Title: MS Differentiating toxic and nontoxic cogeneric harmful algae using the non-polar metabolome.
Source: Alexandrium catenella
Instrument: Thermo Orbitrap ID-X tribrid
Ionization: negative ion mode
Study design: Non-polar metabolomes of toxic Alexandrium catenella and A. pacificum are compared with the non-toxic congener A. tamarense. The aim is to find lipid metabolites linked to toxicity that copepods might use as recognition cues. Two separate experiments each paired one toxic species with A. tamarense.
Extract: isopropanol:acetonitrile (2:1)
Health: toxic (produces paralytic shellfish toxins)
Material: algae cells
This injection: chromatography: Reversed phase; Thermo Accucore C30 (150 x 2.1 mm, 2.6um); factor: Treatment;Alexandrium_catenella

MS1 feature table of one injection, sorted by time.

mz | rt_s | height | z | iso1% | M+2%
1576.132 | 371 | 3.1e5 | - | - | -
1266.675 | 371 | 1.8e5 | - | - | -
1265.672 | 371 | 1.4e5 | - | - | -
1055.561 | 371 | 1.4e5 | - | - | -
1176.581 | 371 | 8.9e4 | - | - | -
996.544 | 371 | 8.3e4 | - | - | -
1121.698 | 372 | 2.5e5 | 1 | 65 | -
173.435 | 372 | 2.5e5 | - | - | -
1123.554 | 372 | 1.7e5 | - | - | -
697.879 | 372 | 1.6e5 | 2 | 52 | -
1259.750 | 372 | 1.5e5 | 1 | 83 | -
1499.867 | 372 | 1.4e5 | - | - | -
1111.497 | 372 | 1.4e5 | 1 | 85 | -
1144.575 | 372 | 1.3e5 | - | - | -
1099.551 | 372 | 1.2e5 | 1 | 76 | -
1094.573 | 372 | 1.1e5 | - | - | -
1010.562 | 372 | 1.1e5 | - | - | -
1094.670 | 372 | 9.1e4 | - | - | -
563.032 | 372 | 8.6e4 | - | - | -
1028.560 | 372 | 3.5e5 | 1 | 74 | 23
1086.539 | 372 | 2.0e5 | - | - | -
1020.788 | 372 | 1.2e5 | - | - | -
1002.476 | 372 | 1.1e5 | - | - | -
1952.146 | 372 | 1.1e5 | 1 | 171 | -
1215.534 | 372 | 1.0e5 | - | - | -
1258.584 | 372 | 9.5e4 | - | - | -
1003.465 | 372 | 9.4e4 | - | - | -
312.992 | 372 | 9.3e4 | - | - | -
925.682 | 373 | 4.2e5 | 1 | 44 | -
1124.557 | 373 | 2.1e5 | - | - | -
1192.743 | 373 | 1.9e5 | 1 | 47 | -
1085.536 | 373 | 1.7e5 | - | - | -
415.001 | 373 | 1.4e5 | - | - | -
1066.578 | 373 | 1.2e5 | 1 | 78 | -
250.995 | 373 | 1.1e5 | - | - | -
1901.261 | 373 | 1.1e5 | 1 | 51 | -
927.550 | 373 | 1.1e5 | - | - | -
1070.534 | 373 | 8.9e4 | - | - | -
485.005 | 373 | 8.8e4 | - | - | -
248.996 | 373 | 8.3e4 | - | - | -
1056.563 | 373 | 8.2e4 | - | - | -
1418.748 | 373 | 2.1e5 | 1 | 93 | 40
1097.731 | 373 | 1.3e5 | - | - | -
1666.962 | 373 | 9.1e4 | - | - | -
581.022 | 373 | 8.5e4 | - | - | -
264.991 | 373 | 8.2e4 | - | - | -
1848.082 | 374 | 2.1e5 | 1 | 143 | -
899.666 | 374 | 1.8e5 | - | - | -
226.995 | 374 | 1.2e5 | - | - | -
665.042 | 374 | 1.1e5 | - | - | -
447.008 | 374 | 1.0e5 | - | - | -
599.528 | 374 | 9.7e4 | - | - | -
707.528 | 374 | 8.8e4 | - | - | -
1011.715 | 375 | 3.4e5 | 1 | 52 | -
723.535 | 375 | 3.4e5 | - | - | -
677.545 | 375 | 2.9e5 | 1 | 38 | -
1265.983 | 375 | 1.6e5 | - | - | -
949.496 | 375 | 1.3e5 | 1 | 73 | -
1074.713 | 375 | 1.2e5 | - | - | -
1022.691 | 375 | 1.1e5 | 1 | 82 | -
220.984 | 375 | 9.3e4 | - | - | -
533.006 | 375 | 8.1e4 | - | - | -
397.010 | 375 | 7.8e4 | - | - | -
386.989 | 375 | 7.7e4 | - | - | -
1266.793 | 375 | 3.8e5 | 1 | 79 | 35
935.518 | 375 | 3.4e5 | 1 | 58 | 26
1082.713 | 375 | 2.0e5 | 1 | 64 | -
276.992 | 375 | 1.2e5 | - | - | -
368.999 | 375 | 1.0e5 | - | - | -
440.998 | 375 | 1.0e5 | - | - | -
401.005 | 375 | 9.3e4 | - | - | -
1098.735 | 375 | 8.6e4 | - | - | -
326.988 | 375 | 8.6e4 | - | - | -
545.043 | 375 | 8.5e4 | - | - | -
497.025 | 375 | 7.7e4 | - | - | -
1321.329 | 376 | 2.2e5 | 1 | 119 | 108
1069.757 | 376 | 1.1e5 | 1 | 70 | -
1115.670 | 376 | 2.8e5 | 1 | 75 | 31
1302.793 | 376 | 9.3e4 | 1 | 81 | -
1183.657 | 376 | 7.9e4 | 1 | 71 | -
733.030 | 376 | 7.9e4 | - | - | -
996.677 | 377 | 3.7e5 | 1 | 59 | 27
598.541 | 377 | 1.7e5 | 1 | 60 | -
803.589 | 377 | 1.5e5 | 1 | 57 | -
204.989 | 377 | 1.3e5 | - | - | -
692.340 | 377 | 2.2e5 | - | - | -
192.989 | 377 | 1.3e5 | - | - | -
969.725 | 377 | 8.5e4 | - | - | -
666.529 | 377 | 8.0e4 | - | - | -
1073.710 | 378 | 1.4e5 | - | - | -
351.008 | 378 | 1.1e5 | - | - | -
1064.664 | 378 | 1.0e5 | 1 | 84 | -
923.720 | 378 | 8.2e4 | - | - | -
918.660 | 378 | 9.1e4 | - | - | -
829.605 | 379 | 2.8e5 | 1 | 53 | -
1929.981 | 379 | 1.1e5 | 1 | 185 | -
262.995 | 379 | 8.0e4 | - | - | -
993.705 | 379 | 2.6e5 | 1 | 61 | -
1071.473 | 379 | 1.9e5 | 1 | 69 | 46
992.488 | 379 | 1.2e5 | 1 | 47 | -
601.029 | 379 | 9.7e4 | - | - | -
977.462 | 379 | 8.5e4 | 1 | 92 | 78
827.589 | 379 | 8.5e4 | - | - | -
1945.977 | 379 | 8.3e4 | 1 | 136 | -
997.555 | 379 | 7.7e4 | - | - | -
757.543 | 380 | 2.2e5 | 1 | 38 | -
1101.468 | 380 | 1.7e5 | 1 | 106 | 60
391.001 | 380 | 1.6e5 | - | - | -
176.998 | 380 | 7.9e4 | - | - | -
597.017 | 380 | 7.8e4 | - | - | -
825.531 | 381 | 1.3e5 | 1 | 55 | -
320.998 | 381 | 9.1e4 | - | - | -
445.012 | 381 | 9.1e4 | - | - | -
1569.039 | 381 | 4.4e5 | 1 | 102 | 48
1481.895 | 381 | 1.4e5 | 1 | 107 | -
483.009 | 381 | 1.1e5 | - | - | -
209.004 | 381 | 1.0e5 | - | - | -
1037.730 | 381 | 8.4e4 | - | - | -
527.016 | 381 | 8.1e4 | - | - | -
1063.746 | 382 | 8.1e4 | - | - | -
247.000 | 382 | 7.9e4 | - | - | -
851.641 | 383 | 8.4e4 | - | - | -
1147.747 | 383 | 2.0e5 | 1 | 85 | 40
1225.574 | 384 | 8.3e4 | - | - | -
1071.715 | 384 | 2.7e5 | 1 | 70 | -
1147.546 | 384 | 2.6e5 | 1 | 74 | -
1028.561 | 384 | 2.1e5 | 1 | 46 | 25
1260.752 | 384 | 1.4e5 | 1 | 54 | -
1143.571 | 384 | 1.1e5 | 1 | 95 | -
1123.554 | 384 | 1.1e5 | - | - | -
1031.439 | 384 | 1.1e5 | 1 | 66 | 75
1259.749 | 384 | 1.1e5 | - | - | -
1348.767 | 384 | 1.0e5 | 1 | 51 | -
1001.543 | 385 | 3.9e5 | 1 | 72 | 46
1114.815 | 385 | 3.7e5 | 1 | 72 | 26
1175.745 | 385 | 1.5e5 | 1 | 93 | 44
159.975 | 385 | 1.2e5 | - | - | -
1108.588 | 385 | 1.1e5 | - | - | -
1384.796 | 385 | 1.1e5 | 1 | 66 | -
1265.672 | 385 | 9.7e4 | 1 | 93 | 89
1111.566 | 385 | 9.0e4 | 1 | 79 | -
877.657 | 385 | 8.3e4 | - | - | -
833.652 | 386 | 4.9e5 | - | - | -
815.626 | 386 | 2.8e5 | 1 | 49 | -
1085.536 | 386 | 1.2e5 | 1 | 53 | -
1019.650 | 386 | 1.2e5 | - | - | -
463.003 | 386 | 9.7e4 | - | - | -
1801.230 | 386 | 9.7e4 | - | - | -
339.008 | 386 | 9.0e4 | - | - | -
1142.689 | 386 | 8.2e4 | - | - | -
1016.578 | 386 | 4.0e5 | 1 | 17 | -
861.674 | 386 | 1.7e5 | - | - | -
911.684 | 386 | 1.3e5 | - | - | -
615.008 | 386 | 9.1e4 | - | - | -
1826.241 | 386 | 8.8e4 | 1 | 149 | -
1550.017 | 387 | 2.7e5 | 1 | 69 | 41
1361.963 | 387 | 2.0e5 | 1 | 105 | 78
724.503 | 387 | 1.7e5 | - | - | -
1580.079 | 387 | 1.3e5 | - | - | -
241.011 | 387 | 1.0e5 | - | - | -
834.655 | 387 | 2.5e5 | 1 | 27 | -
1025.586 | 387 | 2.4e5 | 1 | 64 | -
1210.005 | 387 | 2.0e5 | 1 | 102 | -
1044.600 | 387 | 9.7e4 | - | - | -
719.532 | 388 | 3.6e5 | 1 | 40 | -
499.020 | 388 | 9.1e4 | - | - | -
673.526 | 388 | 9.0e4 | - | - | -
1520.104 | 388 | 4.5e5 | 1 | 141 | 69
927.469 | 388 | 2.5e5 | - | - | -
928.472 | 388 | 2.5e5 | 1 | 54 | -
947.662 | 388 | 2.0e5 | 1 | 64 | -
1115.702 | 388 | 1.5e5 | 1 | 55 | -
174.956 | 388 | 1.4e5 | - | - | -
1606.093 | 388 | 1.4e5 | 1 | 143 | 102
1141.686 | 388 | 1.3e5 | - | - | -
613.504 | 388 | 1.1e5 | - | - | -
1166.795 | 388 | 1.1e5 | 1 | 65 | -
1025.711 | 388 | 1.1e5 | 1 | 75 | -
1235.024 | 388 | 1.1e5 | - | - | -
1036.602 | 388 | 1.1e5 | - | - | -
1455.911 | 388 | 9.7e4 | 1 | 143 | -
593.042 | 388 | 9.7e4 | - | - | -
579.027 | 388 | 9.5e4 | - | - | -
316.948 | 388 | 9.5e4 | - | - | -
344.997 | 388 | 9.2e4 | - | - | -
248.961 | 389 | 3.9e5 | - | - | -
1288.035 | 389 | 3.6e5 | 1 | 84 | -
719.583 | 389 | 2.1e5 | 1 | 48 | -
969.704 | 389 | 1.8e5 | - | - | -
750.519 | 389 | 1.8e5 | - | - | -
1037.730 | 389 | 1.6e5 | 1 | 98 | -
667.509 | 389 | 1.2e5 | - | - | -
439.416 | 389 | 1.0e5 | - | - | -
959.683 | 389 | 1.0e5 | - | - | -
1027.665 | 389 | 8.6e4 | - | - | -
949.735 | 389 | 8.1e4 | - | - | -
294.179 | 389 | 8.1e4 | - | - | -
1238.904 | 389 | 8.0e4 | 1 | 87 | -
973.679 | 389 | 4.9e5 | 1 | 52 | 64
983.540 | 389 | 3.4e5 | 1 | 72 | 21
543.504 | 389 | 2.5e5 | - | - | -
967.689 | 389 | 2.3e5 | 1 | 62 | -
1011.715 | 389 | 1.9e5 | 1 | 65 | -
1234.043 | 389 | 1.8e5 | 1 | 83 | -
358.994 | 389 | 1.3e5 | - | - | -
1148.055 | 389 | 1.2e5 | 1 | 66 | -
629.491 | 389 | 1.1e5 | - | - | -
941.673 | 389 | 1.0e5 | 1 | 52 | -
180.973 | 389 | 8.7e4 | - | - | -
545.501 | 389 | 8.2e4 | - | - | -
1029.725 | 389 | 7.8e4 | - | - | -
1062.065 | 390 | 2.6e5 | 1 | 93 | 25
985.699 | 390 | 2.5e5 | 1 | 76 | -
765.568 | 390 | 2.3e5 | 1 | 66 | -
1359.933 | 390 | 2.2e5 | 1 | 80 | 30
949.678 | 390 | 2.0e5 | 1 | 58 | -
809.575 | 390 | 1.9e5 | 1 | 37 | -
1100.729 | 390 | 1.8e5 | - | - | -
621.518 | 390 | 1.3e5 | - | - | -
419.032 | 390 | 1.3e5 | - | - | -
876.627 | 390 | 1.2e5 | - | - | -
745.599 | 390 | 1.1e5 | - | - | -
1059.715 | 390 | 1.1e5 | 1 | 96 | -
943.689 | 390 | 1.0e5 | - | - | -
1049.694 | 390 | 1.0e5 | - | - | -
939.694 | 390 | 9.6e4 | 1 | 80 | -
705.677 | 390 | 9.2e4 | - | - | -
1287.039 | 390 | 8.6e4 | - | - | -
1028.605 | 390 | 7.9e4 | - | - | -
695.032 | 390 | 7.9e4 | - | - | -
1045.720 | 390 | 7.8e4 | 1 | 76 | -
1149.729 | 391 | 2.0e5 | 1 | 69 | -
1006.713 | 391 | 1.7e5 | 1 | 78 | -
970.707 | 391 | 1.5e5 | - | - | -
825.640 | 391 | 1.5e5 | 1 | 62 | -
1288.053 | 391 | 1.2e5 | 1 | 111 | -
397.889 | 391 | 1.1e5 | - | - | -
875.677 | 391 | 1.1e5 | 1 | 68 | -
723.578 | 391 | 1.1e5 | - | - | -
713.557 | 391 | 1.0e5 | - | - | -
1041.705 | 391 | 9.5e4 | 1 | 69 | -
523.474 | 391 | 9.3e4 | - | - | -
173.436 | 391 | 9.2e4 | - | - | -
1260.060 | 391 | 8.3e4 | 1 | 110 | -
665.536 | 391 | 4.3e5 | 1 | 49 | -
1039.602 | 391 | 3.1e5 | 1 | 63 | 40
843.620 | 391 | 1.5e5 | - | - | -
775.646 | 391 | 1.4e5 | 1 | 63 | -
1152.716 | 391 | 1.2e5 | 1 | 61 | -
1314.052 | 391 | 1.1e5 | 1 | 61 | -
907.602 | 392 | 2.4e5 | 1 | 63 | -
791.583 | 392 | 1.9e5 | - | - | -
715.573 | 392 | 1.8e5 | 1 | 46 | -
955.545 | 392 | 1.8e5 | 1 | 56 | -
893.673 | 392 | 1.5e5 | 1 | 57 | -
519.027 | 392 | 1.2e5 | - | - | -
609.557 | 392 | 1.1e5 | - | - | -
1889.372 | 392 | 9.6e4 | 1 | 110 | -
581.022 | 392 | 8.9e4 | 2 | 95 | -
960.686 | 392 | 8.7e4 | - | - | -
1095.773 | 392 | 8.5e4 | 1 | 87 | -
300.098 | 392 | 7.9e4 | - | - | -
293.176 | 392 | 3.7e5 | - | - | -
1331.847 | 392 | 3.6e5 | 1 | 77 | 41
675.666 | 392 | 3.0e5 | 1 | 53 | -
960.641 | 392 | 1.9e5 | - | - | -
963.715 | 392 | 1.7e5 | 1 | 54 | -
993.704 | 392 | 1.5e5 | 1 | 61 | -
995.742 | 392 | 1.4e5 | - | - | -
835.590 | 392 | 1.2e5 | - | - | -
1019.720 | 392 | 1.1e5 | 1 | 69 | -
1069.757 | 392 | 1.0e5 | 1 | 70 | -
269.002 | 392 | 7.7e4 | - | - | -
345.104 | 393 | 2.9e5 | - | - | -
719.532 | 393 | 2.8e5 | - | - | -
469.030 | 393 | 1.4e5 | - | - | -
295.001 | 393 | 9.9e4 | - | - | -
1020.608 | 393 | 9.0e4 | - | - | -
777.531 | 393 | 8.7e4 | - | - | -
405.071 | 393 | 8.3e4 | - | - | -
1395.348 | 393 | 4.2e5 | 1 | 125 | 101
925.693 | 393 | 2.9e5 | 1 | 76 | -
876.380 | 393 | 1.8e5 | - | - | -
259.002 | 393 | 1.4e5 | - | - | -
673.526 | 393 | 1.3e5 | - | - | -
479.091 | 393 | 1.2e5 | - | - | -
1005.741 | 393 | 1.1e5 | 1 | 69 | -
351.008 | 393 | 1.0e5 | - | - | -
336.992 | 393 | 9.5e4 | - | - | -
244.986 | 393 | 8.9e4 | - | - | -
521.138 | 393 | 8.3e4 | - | - | -
1336.766 | 394 | 1.2e5 | 1 | 112 | -
451.039 | 394 | 9.7e4 | - | - | -
218.989 | 394 | 9.6e4 | - | - | -
697.048 | 394 | 8.0e4 | - | - | -
333.018 | 394 | 7.7e4 | - | - | -
1165.718 | 394 | 2.3e5 | 1 | 87 | 26
355.019 | 394 | 1.9e5 | - | - | -
777.625 | 394 | 1.1e5 | - | - | -
497.025 | 394 | 9.4e4 | - | - | -
1180.811 | 394 | 8.4e4 | 1 | 95 | -
1359.879 | 395 | 1.3e5 | - | - | -
1140.831 | 395 | 1.1e5 | - | - | -
1031.756 | 395 | 8.4e4 | - | - | -
944.676 | 396 | 2.5e5 | 1 | 74 | -
1864.414 | 396 | 2.2e5 | 1 | 126 | 83
1237.768 | 396 | 7.8e4 | 1 | 82 | -
373.010 | 396 | 2.0e5 | - | - | -
1097.788 | 396 | 1.7e5 | 1 | 71 | -
1090.680 | 396 | 1.5e5 | 1 | 80 | -
387.026 | 396 | 1.3e5 | - | - | -
369.035 | 396 | 8.1e4 | - | - | -
1071.715 | 397 | 4.7e5 | 1 | 65 | -
997.699 | 397 | 3.7e5 | 1 | 74 | -
465.018 | 397 | 1.1e5 | - | - | -
1029.773 | 397 | 9.2e4 | - | - | -
226.995 | 397 | 8.8e4 | - | - | -
955.581 | 397 | 3.9e5 | 1 | 58 | -
1123.746 | 397 | 3.8e5 | 1 | 88 | -
700.610 | 397 | 1.7e5 | - | - | -
737.594 | 397 | 1.6e5 | 1 | 40 | -
1039.602 | 397 | 1.2e5 | 1 | 55 | -
368.999 | 397 | 1.0e5 | - | - | -
854.673 | 397 | 9.4e4 | - | - | -
529.031 | 397 | 8.1e4 | - | - | -
726.625 | 397 | 7.8e4 | - | - | -
1067.763 | 398 | 4.8e5 | 1 | 56 | 19
1243.732 | 398 | 3.3e5 | 1 | 70 | 35
1025.587 | 398 | 2.5e5 | 1 | 72 | -
930.705 | 398 | 2.4e5 | 1 | 90 | -
1052.492 | 398 | 2.2e5 | 1 | 85 | 37
763.610 | 398 | 2.1e5 | 1 | 48 | -
859.667 | 398 | 1.8e5 | 1 | 52 | -
159.975 | 398 | 1.3e5 | - | - | -
1360.882 | 398 | 1.3e5 | - | - | -
590.446 | 398 | 1.2e5 | - | - | -
811.464 | 398 | 1.1e5 | - | - | -
1003.564 | 398 | 1.1e5 | - | - | -
1093.778 | 398 | 9.4e4 | - | - | -
950.682 | 398 | 8.5e4 | 1 | 96 | -
156.981 | 398 | 8.4e4 | - | - | -
975.695 | 398 | 8.3e4 | 1 | 76 | -
336.993 | 398 | 8.2e4 | - | - | -
545.026 | 398 | 7.9e4 | - | - | -
897.539 | 398 | 4.7e5 | 1 | 89 | -
467.448 | 398 | 2.4e5 | - | - | -
945.647 | 398 | 1.9e5 | 1 | 57 | -
1013.578 | 398 | 1.6e5 | - | - | -
979.729 | 398 | 1.3e5 | - | - | -
1023.715 | 398 | 1.2e5 | - | - | -
713.557 | 398 | 1.1e5 | - | - | -
481.463 | 398 | 1.1e5 | - | - | -
1268.809 | 398 | 9.4e4 | - | - | -
685.562 | 398 | 9.1e4 | - | - | -
565.047 | 398 | 8.8e4 | - | - | -
172.830 | 398 | 8.1e4 | - | - | -
399.009 | 398 | 8.0e4 | - | - | -
1372.763 | 399 | 2.3e5 | 1 | 88 | -
674.886 | 399 | 2.3e5 | 2 | 75 | -
170.833 | 399 | 1.9e5 | - | - | -
1053.619 | 399 | 1.9e5 | 1 | 76 | -
168.836 | 399 | 1.2e5 | - | - | -
1026.735 | 399 | 1.1e5 | - | - | -
1025.731 | 399 | 1.1e5 | - | - | -
695.547 | 399 | 1.1e5 | - | - | -
1437.886 | 399 | 9.4e4 | 1 | 93 | -
1079.759 | 399 | 8.6e4 | 1 | 39 | -
1073.731 | 399 | 3.0e5 | 1 | 72 | -
1013.731 | 399 | 2.2e5 | 1 | 73 | -
879.492 | 399 | 1.6e5 | 1 | 56 | -
231.932 | 399 | 1.3e5 | - | - | -
1149.763 | 399 | 1.1e5 | - | - | -
1281.832 | 399 | 9.3e4 | - | - | -
679.020 | 399 | 8.7e4 | - | - | -
898.691 | 399 | 8.6e4 | - | - | -
1192.862 | 399 | 8.2e4 | 1 | 94 | -
302.988 | 399 | 8.0e4 | - | - | -
825.662 | 400 | 4.3e5 | 1 | 57 | -
197.808 | 400 | 4.1e5 | - | - | -
1078.713 | 400 | 4.0e5 | 1 | 108 | 25
1256.809 | 400 | 3.2e5 | 1 | 60 | 29
195.811 | 400 | 2.8e5 | - | - | -
954.532 | 400 | 1.6e5 | - | - | -
969.524 | 400 | 1.2e5 | - | - | -
844.595 | 400 | 1.2e5 | - | - | -
987.715 | 400 | 1.1e5 | 1 | 75 | -
947.663 | 400 | 1.0e5 | 1 | 86 | -
1059.716 | 400 | 8.9e4 | - | - | -
1170.796 | 400 | 7.9e4 | - | - | -
199.805 | 401 | 1.7e5 | - | - | -
449.023 | 401 | 9.9e4 | - | - | -
1079.714 | 401 | 2.6e5 | 1 | 38 | -
1151.777 | 401 | 1.7e5 | 1 | 60 | -
1163.753 | 401 | 1.3e5 | 1 | 46 | -
661.030 | 401 | 9.2e4 | - | - | -
399.009 | 401 | 8.6e4 | - | - | -
1469.367 | 402 | 3.5e5 | 1 | 127 | -
1049.731 | 402 | 1.5e5 | 1 | 64 | -
515.016 | 402 | 9.8e4 | - | - | -
1476.829 | 402 | 9.5e4 | 1 | 128 | -
